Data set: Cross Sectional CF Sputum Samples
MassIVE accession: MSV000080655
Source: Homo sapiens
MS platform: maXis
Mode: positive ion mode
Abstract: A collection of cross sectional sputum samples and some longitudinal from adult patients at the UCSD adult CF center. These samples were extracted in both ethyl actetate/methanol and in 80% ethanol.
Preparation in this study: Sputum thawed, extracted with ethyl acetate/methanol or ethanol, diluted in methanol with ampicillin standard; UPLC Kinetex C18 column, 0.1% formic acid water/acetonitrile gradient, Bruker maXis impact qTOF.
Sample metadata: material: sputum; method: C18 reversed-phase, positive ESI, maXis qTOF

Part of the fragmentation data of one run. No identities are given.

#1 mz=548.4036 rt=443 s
[376.3842] 1.00,
[394.3915] 0.66,
[508.5392] 0.22,
[377.3869] 0.20,
[98.9464] 0.19,
[236.8083] 0.18,
[257.1982] 0.17,
[359.7354] 0.16,
[395.3992] 0.16,
[530.3889] 0.16,
[396.3882] 0.15,
[154.9869] 0.15,
[201.0577] 0.14,
[95.0521] 0.14,
[222.1994] 0.14,
[548.4020] 0.14,
[94.9222] 0.13,
[135.0883] 0.13,
[205.2175] 0.13,
[327.1716] 0.13,
[294.9832] 0.13,
[325.1682] 0.12,
[458.1976] 0.11,
[285.2281] 0.11,
[502.3180] 0.11,
[508.2075] 0.11,
[107.0140] 0.11,
[250.2385] 0.11,
[479.2991] 0.11,
[195.0783] 0.10,
[488.2758] 0.10,
[283.9067] 0.10,
[509.5125] 0.10,
[189.1071] 0.10,
[297.8755] 0.10,
[364.0846] 0.09

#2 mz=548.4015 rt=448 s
[376.3818] 1.00,
[377.3865] 0.27,
[394.3943] 0.19,
[376.4254] 0.18,
[149.0308] 0.17,
[395.3924] 0.15,
[474.3528] 0.14,
[236.2149] 0.13,
[98.9493] 0.12,
[210.9010] 0.11,
[243.0625] 0.11,
[100.0761] 0.11,
[295.3039] 0.11,
[394.3045] 0.11,
[142.0036] 0.10,
[304.2879] 0.10,
[375.0138] 0.10,
[231.0187] 0.10,
[284.2816] 0.10,
[203.2028] 0.09,
[548.4069] 0.09,
[355.8466] 0.09,
[530.3830] 0.09,
[185.0468] 0.08,
[331.1246] 0.08,
[221.1779] 0.08,
[378.3877] 0.08,
[360.3988] 0.08,
[532.4152] 0.08,
[546.4762] 0.08,
[228.0818] 0.08,
[295.0409] 0.08,
[352.3116] 0.08,
[499.2299] 0.08,
[241.9943] 0.08,
[466.2234] 0.08

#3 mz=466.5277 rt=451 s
[466.5276] 1.00,
[242.2675] 0.09,
[124.9707] 0.07,
[216.0193] 0.06,
[85.0775] 0.06,
[156.9892] 0.05,
[184.0448] 0.05,
[201.0096] 0.05,
[270.3109] 0.05,
[186.9749] 0.05,
[218.0901] 0.05,
[281.2830] 0.05,
[271.3038] 0.05,
[166.0370] 0.05,
[202.9933] 0.04,
[444.2162] 0.04,
[186.0571] 0.04,
[186.8988] 0.04,
[214.2317] 0.04,
[397.1918] 0.04,
[430.1505] 0.04,
[286.6869] 0.04,
[312.3095] 0.04,
[285.9468] 0.04,
[308.1740] 0.04,
[423.3008] 0.04,
[285.2648] 0.04,
[112.9654] 0.04,
[176.9558] 0.04,
[261.7615] 0.04,
[433.0250] 0.04,
[366.1965] 0.04,
[425.2212] 0.03,
[377.9108] 0.03,
[225.9551] 0.03,
[265.2534] 0.03

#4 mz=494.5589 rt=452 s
[494.5587] 1.00,
[184.0519] 0.10,
[236.0164] 0.06,
[270.2954] 0.05,
[90.9424] 0.05,
[140.0391] 0.05,
[343.1405] 0.05,
[189.0878] 0.05,
[281.8200] 0.05,
[243.2238] 0.05,
[268.2862] 0.05,
[230.8557] 0.05,
[320.1364] 0.05,
[391.6683] 0.05,
[250.2357] 0.05,
[403.7999] 0.04,
[474.1595] 0.04,
[488.2623] 0.04,
[238.9208] 0.04,
[269.2770] 0.04,
[184.0718] 0.04,
[150.9547] 0.04,
[232.7657] 0.04,
[416.1408] 0.04,
[492.5278] 0.04,
[140.9607] 0.04,
[408.9214] 0.04,
[331.3089] 0.04,
[449.3594] 0.03,
[273.1634] 0.03,
[375.8538] 0.03,
[336.9816] 0.03,
[492.8017] 0.03,
[492.4046] 0.02

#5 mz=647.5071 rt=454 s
[184.0497] 1.00,
[337.0878] 0.12,
[264.2533] 0.10,
[124.9693] 0.09,
[186.0896] 0.08,
[213.0519] 0.08,
[288.1227] 0.08,
[86.0580] 0.07,
[320.3108] 0.07,
[305.2251] 0.07,
[564.4559] 0.06,
[231.0823] 0.06,
[428.2313] 0.06,
[598.5746] 0.06,
[531.3198] 0.06,
[237.1081] 0.06,
[182.0114] 0.06,
[282.2608] 0.05,
[531.5352] 0.05,
[100.9035] 0.05,
[594.3508] 0.05,
[615.4964] 0.05,
[644.5346] 0.05,
[185.0604] 0.05,
[337.1313] 0.05,
[388.1393] 0.05,
[645.4838] 0.05,
[519.2462] 0.04,
[543.2820] 0.04,
[590.4413] 0.04

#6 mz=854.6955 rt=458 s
[184.0499] 1.00,
[264.2473] 0.14,
[185.0525] 0.14,
[850.6559] 0.10,
[101.0774] 0.09,
[621.7114] 0.09,
[723.4866] 0.09,
[852.6864] 0.09,
[283.0061] 0.08,
[134.9727] 0.08,
[478.3309] 0.08,
[215.1290] 0.08,
[543.0133] 0.08,
[729.5414] 0.07,
[146.9507] 0.07,
[578.5129] 0.07,
[680.5542] 0.07,
[808.5975] 0.07,
[502.3265] 0.06,
[577.5215] 0.06,
[785.3031] 0.06,
[356.0682] 0.06,
[594.3063] 0.06,
[124.9774] 0.06,
[194.0971] 0.06,
[650.7978] 0.06,
[293.1965] 0.06,
[636.7156] 0.06,
[212.1185] 0.06,
[277.9486] 0.06,
[369.9342] 0.06,
[408.2543] 0.06,
[480.1173] 0.06,
[551.8272] 0.06,
[612.5802] 0.06,
[429.3634] 0.05

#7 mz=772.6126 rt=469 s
[184.0492] 1.00,
[226.1076] 0.19,
[207.0957] 0.16,
[86.0595] 0.15,
[499.2215] 0.14,
[438.9860] 0.14,
[235.0981] 0.14,
[388.8447] 0.14,
[588.9884] 0.14,
[216.0765] 0.14,
[299.1841] 0.13,
[356.2521] 0.13,
[629.5928] 0.13,
[157.0764] 0.13,
[337.0912] 0.13,
[626.0314] 0.12,
[120.9315] 0.12,
[134.9737] 0.12,
[461.9839] 0.12,
[604.7578] 0.11,
[630.6707] 0.11,
[210.9994] 0.11,
[451.2706] 0.11,
[602.8430] 0.11,
[662.6729] 0.10,
[591.9979] 0.10,
[610.7121] 0.10,
[388.9035] 0.10,
[470.2804] 0.10,
[742.7449] 0.10,
[267.1087] 0.09,
[359.9879] 0.09,
[486.7964] 0.09,
[487.2614] 0.09,
[529.1730] 0.09,
[613.7815] 0.09
